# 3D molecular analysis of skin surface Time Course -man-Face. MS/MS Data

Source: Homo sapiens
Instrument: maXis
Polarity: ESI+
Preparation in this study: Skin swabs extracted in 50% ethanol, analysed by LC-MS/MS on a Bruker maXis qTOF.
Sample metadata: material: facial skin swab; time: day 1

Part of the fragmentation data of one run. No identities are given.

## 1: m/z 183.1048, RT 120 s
**20-100%** 170.0589 165.0920 159.9699 156.1457 141.9575 114.9359 99.0260
**0-20%** 173.7958 143.9942 139.9627 113.9586

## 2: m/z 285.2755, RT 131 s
**20-100%** 285.2736 283.1433 268.2527 257.2426 243.2275 225.1126 220.2006 198.1477 185.1529 119.0192 109.0973
**0-20%** 275.0790 269.9766 266.2224 261.2450 243.2493 212.1393 193.0816 185.0365 118.9172 93.0390

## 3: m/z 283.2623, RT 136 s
**20-100%** 281.3067 281.1732 281.0497 262.9433 257.2444 243.2402 238.2284 229.0236 227.2020 226.9140 225.1248 219.2126 207.2086 184.1038 156.1111 138.1300 137.1027

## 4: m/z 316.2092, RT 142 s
**20-100%** 316.2081 300.1929 298.1375 276.9107 275.1482 274.0566 271.7846 271.1517 269.0028 245.1089 239.2306 230.9308 217.0459 199.1771 194.0201 191.0927 178.9898 171.0622 157.1271 149.0653 149.0483 126.0576

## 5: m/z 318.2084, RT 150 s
**20-100%** 316.2129 302.1551 301.2148 281.1064 262.1725 259.0303 257.2524 251.0874 232.2364 232.0939 210.0805 209.0778 205.0996 182.0599 157.1423 157.0775 149.1311 129.8942 128.1151 125.0608
**0-20%** 249.0291 154.8145

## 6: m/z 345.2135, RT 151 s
**20-100%** 338.7661 329.0668 328.1937 327.1777 326.1633 312.1305 305.2455 289.1247 288.1914 287.1180 283.0586 257.0481 247.1357 246.1480 239.0185 215.1357 214.1176 185.0817 181.0596 166.0805 153.0635 139.0362

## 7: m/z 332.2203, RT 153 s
**20-100%** 314.2084 313.2073 304.1302 303.1245 296.0969 267.1587 241.0598 211.0768 203.1038 192.9107 188.0719 185.1639 174.0847 171.9172 167.0719 160.8337 153.0575 146.0615 143.0691 130.0643 128.9839 125.0519

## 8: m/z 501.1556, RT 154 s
**20-100%** 501.1543
**0-20%** 499.5881 499.4991 499.1967 498.7033 495.8894 445.9998 427.0640 419.0488 417.9413 416.1530 413.0534 394.6675 341.0777 331.0735 246.1416 227.1358 213.0651 185.0826 181.0595 121.0625 115.1323

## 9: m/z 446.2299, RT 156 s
**20-100%** 409.1669 403.0265 400.9037 394.1301 390.1495 366.1797 362.9762 345.2069 313.1792 309.1383 302.1828 296.2716 294.7628 279.1610 272.9838 265.1391 263.8703 247.1294 238.1362 231.0490 226.1022 187.0999

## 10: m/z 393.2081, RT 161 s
**20-100%** 393.2116 378.2627 377.1449 349.1523 344.9404 319.2129 309.2185 300.1171 295.1897 285.1717 279.0676 275.1119 229.1136 228.1326 226.0661 219.1799 213.2015 208.1089 182.0835 167.0306 149.0216
**0-20%** 388.3586

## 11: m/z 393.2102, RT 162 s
**20-100%** 393.2083 331.2617 303.1722 272.1096 261.1710 149.0204
**0-20%** 376.2334 367.0979 354.1910 307.1432 260.0818 239.1537 239.0799 235.2731 235.0960 233.1470 209.0633 167.0847 167.0641 149.0374 135.0641 100.9765

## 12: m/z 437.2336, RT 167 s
**20-100%** 437.2328 430.1127 429.1227 406.1807 392.1685 384.2903 379.2699 288.0593 277.0200 265.1518 247.1542 231.0397 199.0648 180.9523
**0-20%** 430.7279 376.1793 357.0740 351.1261 214.8874 211.0622 168.0508 167.0744

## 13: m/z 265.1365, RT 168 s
**20-100%** 265.1362 249.1097 219.0915 205.0994 204.0518 187.0779 141.0668 124.9783 114.8633 83.0119
**0-20%** 184.0469

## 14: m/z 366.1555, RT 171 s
**20-100%** 366.1502 353.1281 351.2120 349.1711 329.0414 326.9327 321.0790 314.0919 311.1009 310.0136 306.2580 284.8828 270.1663 234.1175 220.0442 219.1387 202.1346 194.9834 177.9795 175.0892 170.1394 120.0812

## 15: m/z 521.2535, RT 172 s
**20-100%** 521.2598 519.6210 511.4013 510.2228 508.0068 507.5067 499.4860 481.4154 480.5032 480.4745 473.0503 468.1241 438.1830 419.5012 417.0956 386.4277 287.0606 273.9251 249.0856 241.0629 129.0992 109.8617

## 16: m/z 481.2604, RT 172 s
**20-100%** 481.2617 478.1720 450.5466 425.0388 417.1159 389.1359 367.1248 340.1191 319.2203 301.1181 299.0804 268.7910 265.0840 261.1197 257.1278 241.1308 241.0876 234.0689 209.1123 174.9784 151.0867 137.0584

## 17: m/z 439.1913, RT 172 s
**20-100%** 437.2169 437.1753 437.1337 424.7229 414.1944 400.2066 397.1903 396.1676 369.1028 362.1803 323.0651 315.1373 283.8661 267.1489 230.1272 204.0748 201.0383 191.0241 158.9764 105.1038
**0-20%** 277.2654 140.0641

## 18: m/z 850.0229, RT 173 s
**20-100%** 846.8698 807.9904 749.6994 726.5572 724.6754 718.6552 632.3305 605.2167 599.8867 551.9996 523.9628 465.2005 451.1721 441.1083 410.1659 365.1445 358.8020 348.9779 246.9198 200.1166 135.0550 133.9632

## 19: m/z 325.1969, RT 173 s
**20-100%** 325.1926 323.1389 308.1278 307.1295 297.1698 297.1423 291.0907 286.2821 285.2930 284.0438 267.2596 265.2590 224.0301 221.1291 215.0364 207.1369 175.0314 84.0178
**0-20%** 323.1796 177.1071

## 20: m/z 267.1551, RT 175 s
**20-100%** 267.1541 265.1455 250.1188 249.1092 237.1123 209.0808 208.1123 197.0568
**0-20%** 265.2495 249.0166 231.0970 215.0686 209.1873 208.0748 205.0940 204.0806 203.0750 201.0751 171.0807 149.0899 132.0512 121.0582

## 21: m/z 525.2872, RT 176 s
**20-100%** 525.2812 523.7444 522.2744 514.2907 507.2379 501.2849 429.1810 420.0764 355.2447 355.1547 332.0994 321.0794 303.1143 299.1598 283.1564 283.1189 282.0216 238.0872 214.1124 185.0827 154.0589 153.0158

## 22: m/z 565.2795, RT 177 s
**20-100%** 565.2834 561.4247
**0-20%** 563.3409 563.2606 563.1597 562.2455 560.9579 558.8010 511.2892 511.0462 509.0594 393.1866 366.1228 345.0518 307.1270 301.6746 286.9158 267.1491 239.1417 217.0082 187.1082 152.0792

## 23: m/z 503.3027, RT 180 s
**20-100%** 501.2292 500.2745 500.0241 496.5721 488.2296 456.6673 451.4890 415.2075 373.2322 372.2294 370.9633 357.0209 348.1862 312.2886 283.1488 271.0962 263.1243 247.1449 240.1613 211.1693 183.1301 181.0514

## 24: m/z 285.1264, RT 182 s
**20-100%** 285.1305 283.1489 251.1314 247.2420 243.2285 219.2036 216.9230 215.2028 207.0309 196.0772 172.9993 159.1320 153.1560
**0-20%** 268.1518 258.0797 229.7982 214.8993

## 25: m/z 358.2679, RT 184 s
**20-100%** 356.1642 337.1087 317.2002 314.8474 291.8825 285.1196 277.0866 270.1010 254.8797 254.0860 227.2229 227.1699 227.1239 199.1753 184.0660 159.0417 157.0924 120.1271 89.9551
**0-20%** 246.1136

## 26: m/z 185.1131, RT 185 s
**20-100%** 185.1146 183.0602 167.0694 163.1134
**0-20%** 164.9615 160.0321 159.9667 151.0745 141.9615 140.0807 128.9455 127.0922

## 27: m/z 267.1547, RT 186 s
**20-100%** 267.1572
**0-20%** 265.1002 251.1314 250.1452 249.1515 249.1065 243.0725 241.0258 231.1337 229.2253 218.0883 209.1168 207.8995 199.8463 191.1809 175.0392 173.0595 160.0497 144.0536 123.1165 123.0789 115.0555

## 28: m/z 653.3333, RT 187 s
**20-100%** 653.3337 625.3084 572.8229
**0-20%** 651.2956 644.3180 643.3736 633.3468 632.3805 530.3418 527.2708 474.2890 437.1337 389.0770 372.6942 343.1060 321.1327 307.1469 297.1801 273.9514 267.1440 253.0749 177.1150

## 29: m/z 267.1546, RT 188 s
**20-100%** 267.1556
**0-20%** 265.1429 265.0984 262.9044 249.1326 233.1410 229.2194 222.0712 207.0509 205.0910 199.1688 190.0653 185.1097 173.0573 161.1392 148.0805 138.1253 133.0915 115.0491 114.9786 99.0459 77.0606

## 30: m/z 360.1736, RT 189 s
**20-100%** 360.1717 358.2254 357.7133 341.1475 328.0926 327.1452 322.2356 320.6727 301.0973 301.0662 250.1526 246.1884 230.1120 227.1706 202.8738 200.2010 200.1700 199.1784 186.1211 137.0579 131.0490 94.0381

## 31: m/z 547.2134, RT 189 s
**20-100%** 547.2138 545.3054 268.1584 167.7982
**0-20%** 545.2650 544.8500 544.0930 527.9796 526.9831 525.9921 508.9649 492.1649 487.1750 472.1072 415.2541 409.1669 351.1153 303.1766 283.1490 176.9774 141.1025 109.0995

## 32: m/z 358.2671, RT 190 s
**20-100%** 343.0582 341.2433 340.0825 323.1904 299.0584 274.1327 267.0514 263.1950 263.1595 252.1260 251.1567 250.1616 228.1689 227.1753 205.0369 202.1036 199.1743 181.0569 148.0515 115.0470 102.9440 86.9101

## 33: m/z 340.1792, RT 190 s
**20-100%** 340.1792 338.6557 338.1546 338.1107 338.0485 321.2968 321.2041 320.1456 307.1017 299.1425 296.1209 287.1545 253.0433 241.0567 164.9155 163.0779 140.0383 127.0585 126.9890
**0-20%** 302.1205 295.2516 236.1288

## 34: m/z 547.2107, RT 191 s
**20-100%** 547.2116 545.2777 544.7759 535.9302 527.4951 526.9833 507.9823 497.3446 488.4500 433.3804 422.2289 419.1551 331.1064 307.1367 305.1795 285.1352 263.9092 213.1524 207.0568 205.0456 144.0900 127.0362

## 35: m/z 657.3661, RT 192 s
**20-100%** 657.3707
**0-20%** 653.4203 653.3517 622.9017 616.0212 597.2521 579.2187 565.9745 546.8118 500.2778 489.0699 438.0869 432.0923 399.1559 364.9466 338.9747 265.1552 247.1637 230.1241 181.0487 134.9994 129.1014

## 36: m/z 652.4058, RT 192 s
**20-100%** 652.4146 649.2985 635.3416 602.7708 592.7227 578.2419 571.1948 553.2252 477.1626 476.9235 447.2489 431.1454 397.1782 355.2819 341.1952 329.1497 311.8456 258.9853 226.1530 221.1320 200.0545 123.0700

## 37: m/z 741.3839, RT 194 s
**20-100%** 741.3851 445.1299 330.6534 151.9980
**0-20%** 739.3535 679.3257 648.3452 622.9164 517.7123 491.2112 484.2095 467.0865 439.1955 419.1667 342.9473 341.1547 323.0612 321.0647 261.1292 151.8803 140.1297 135.0016

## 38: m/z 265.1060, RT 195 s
**20-100%** 263.1276 263.0917 246.9198 235.1023 227.0639 219.1330 218.0824 217.0917 216.0591 207.0080 206.1218 206.0921 205.0866 204.0776 191.1810 190.0516 171.1040 163.1134 131.0490 127.0540 115.0533 109.0579

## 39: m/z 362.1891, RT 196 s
**20-100%** 362.1902 360.2512 302.1309 159.0617
**0-20%** 324.1679 319.2346 303.1107 265.9500 263.1078 254.1272 234.9924 229.1802 212.2177 210.1151 200.0349 197.1321 195.0558 185.1175 174.0454 173.0857 146.1205 122.0719

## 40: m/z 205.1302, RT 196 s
**20-100%** 205.1324 178.1199 164.1573
**0-20%** 203.0327 197.0455 186.9475 184.9744 183.0764 179.1178 174.9471 173.0503 172.0791 166.0548 163.9355 162.0146 143.9924 141.0883 111.9113 105.0263 78.9998

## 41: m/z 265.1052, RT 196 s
**20-100%** 265.1089 263.1821 263.1208 263.0497 235.1053 226.0185 217.0667 209.1210 206.0862 205.1296 205.0834 205.0078 191.0462 182.8637 141.0907 134.9833 128.8461 127.0541 115.0555 104.0515 98.9865 80.9290

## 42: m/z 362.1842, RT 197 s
**20-100%** 362.1876 355.2183 305.2524 276.0274 219.0593 126.0488
**0-20%** 360.6593 360.3154 307.1644 302.0686 302.0375 278.9815 245.8982 244.1505 172.1026 151.0843 118.8500

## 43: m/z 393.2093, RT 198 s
**20-100%** 391.2272 391.1512 366.1033 357.1074 349.0967 334.1151 327.0371 323.6805 310.1573 301.0696 282.9613 248.8122 235.1754 227.1778 205.1280 190.0680 189.0486 168.0302 167.0744 165.0509 149.0290 97.1005

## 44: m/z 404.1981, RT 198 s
**20-100%** 401.6889 401.1984 399.2315 389.1515 367.9030 360.9955 343.2386 304.1162 283.1756 281.1463 279.0877 272.1491 267.0487 255.0194 249.1137 236.0400 235.1022 227.0638 201.0890 189.0650 156.1806 106.0403

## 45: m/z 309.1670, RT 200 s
**20-100%** 309.1662 307.1492 307.1012 291.1515 271.2664 268.1580 267.1714 252.9859 247.2417 227.0636 205.0423 183.0222 124.1232
**0-20%** 289.1039 249.1010 247.0383 109.8448

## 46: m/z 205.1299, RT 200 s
**20-100%** 205.1304 178.1195
**0-20%** 196.1360 192.0790 189.1088 184.9877 184.9498 179.1150 177.8892 168.1076 166.0034 165.0508 163.8410 162.0322 160.0420 145.9929 145.1261 143.9965 142.9619 135.1150 115.0896 109.8783

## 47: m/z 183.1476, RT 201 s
**20-100%** 183.1482 181.0823 165.0943 163.1133 159.9700 157.1411 156.1371 156.0761 145.1069 143.9977 143.9584 142.9667 141.9544 139.0342 139.0061 136.0768 135.9538 127.0136 125.0518 108.8895 102.9136 95.0521

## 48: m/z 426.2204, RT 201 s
**20-100%** 423.2338 423.1449 418.5109 415.2195 407.2163 385.0945 384.9656 379.1149 359.0544 319.1774 294.8148 288.9180 284.1543 259.0557 255.9641 252.1226 238.2128 232.0785 221.1526 189.0294 177.0778 141.0716

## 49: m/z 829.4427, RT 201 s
**20-100%** 829.4401 827.9032 815.0002 808.4114 797.3751 790.2480 727.8823 686.1173 669.1811 631.5445 585.9487 556.8729 542.2742 428.1008 353.0981 305.1061 185.0933
**0-20%** 824.0251 765.1835 417.1765 278.1109 270.9650

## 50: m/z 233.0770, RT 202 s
**20-100%** 233.0764
**0-20%** 231.1609 231.1095 226.1591 226.1082 216.0913 210.8659 207.9885 190.9306 189.1336 175.0367 172.0242 161.0964 147.0796 144.9632 143.9919 115.0064 110.9575 109.1016 105.9379 96.0522 95.0852

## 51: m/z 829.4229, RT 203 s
**20-100%** 827.8066 826.3184 784.9034 757.4029 757.1948 747.0370 736.4294 726.8577 633.1016 618.3702 614.7725 578.0652 537.1562 398.1866 395.1819 395.0394 381.0553 339.0189 328.2333 325.0105 296.0935 245.0781

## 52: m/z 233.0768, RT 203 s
**20-100%** 233.0776
**0-20%** 231.1368 228.0968 226.1382 215.0540 213.0863 209.0865 195.0670 193.0956 190.9334 185.0963 180.0167 179.0380 177.0145 168.0794 139.0767 97.0966 90.9641

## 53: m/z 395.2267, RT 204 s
**20-100%** 393.3010 393.2112 393.1628 365.1218 358.2482 351.0967 349.0933 339.1986 338.0888 309.1420 297.1733 279.1633 279.1212 261.1522 257.0673 220.9162 205.0626 188.0977 155.1577 153.1660 151.8559 81.0257

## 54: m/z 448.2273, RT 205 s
**20-100%** 448.2320 446.2732 445.2982 433.2061 425.0922 407.2648 405.2911 393.2140 386.0522 365.6581 252.1323 230.1061 227.1749 212.0640
**0-20%** 427.1999 393.2455 334.0607 323.2154 299.2113 279.1677 250.0666 130.0643

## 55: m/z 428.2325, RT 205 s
**20-100%** 428.2301 426.2073 417.7380 417.1891 409.2756 391.2786 327.2281 322.0607 287.0707 277.1396 261.1487 239.1631 233.1290 189.1171 145.0998
**0-20%** 425.2604 408.1248 397.1625 324.1392 321.7357 320.8439 289.2058

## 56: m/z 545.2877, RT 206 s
**20-100%** 545.2808 543.6427 543.2947 543.0350 529.9249 525.9738 510.0026 507.9999 482.2936 481.0443 480.4844 466.9622 413.9109 343.2351 327.1057 269.0978 253.1351 247.1294 221.1291 199.0537 154.0589 153.0551

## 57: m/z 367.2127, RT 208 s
**20-100%** 365.3152 365.2848 365.1963 365.1352 365.1060 350.2614 346.2242 346.1686 325.1357 325.0639 322.2139 307.1815 301.1488 299.1937 252.1383 201.9873 195.1084 185.1149 185.0960 156.1532 111.1147 111.0832

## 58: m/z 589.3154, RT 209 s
**20-100%** 589.3115 587.3403 586.8545 586.8040 586.6230 579.2853 578.3116 577.2896 523.8573 515.5137 504.5511 488.9947 427.7260 426.2496 417.1642 325.1967 283.1921 237.0836 233.1560 195.1000 183.1084 177.1175

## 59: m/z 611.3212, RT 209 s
**20-100%** 611.3260 609.8173 608.9526 608.7947 600.8386 600.3395 589.3546 582.3359 575.3068 558.9270 541.2964 534.0924 531.2766 437.2455 383.9313 353.1989 338.1249 318.1647 294.1715 239.1474 142.0590 83.8663

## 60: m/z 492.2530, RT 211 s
**20-100%** 489.9463 484.2974 437.1086 433.1273 411.3153 358.1538 318.1579 311.1712 299.1837 276.1530 238.1116 237.1421 219.1535 205.1281 185.1855 146.9709 122.1115
**0-20%** 438.5204

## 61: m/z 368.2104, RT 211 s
**20-100%** 366.2405 366.2062 365.1976 364.2360 349.0298 348.2160 347.0879 318.0940 314.1132 309.1696 286.7672 275.1254 264.1321 263.1594 252.1417 251.1251 240.0904

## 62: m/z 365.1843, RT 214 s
**20-100%** 363.1931 363.1803 363.1729 345.2289 343.7328 327.2206 325.1610 309.1671 309.0331 300.1965 297.1627 289.9372 289.0533 287.1919 265.1519 251.1218 246.0353 185.1258 163.1057 163.0370 161.8929 111.0119

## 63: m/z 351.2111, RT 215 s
**20-100%** 351.2131 349.1830 349.1079 313.1086 239.0892
**0-20%** 349.1626 317.2001 314.8967 311.1501 296.1413 293.1350 293.0975 291.1552 289.0907 273.1350 254.8859 247.9090 245.9387 201.0608 193.1231 154.1082 131.0467
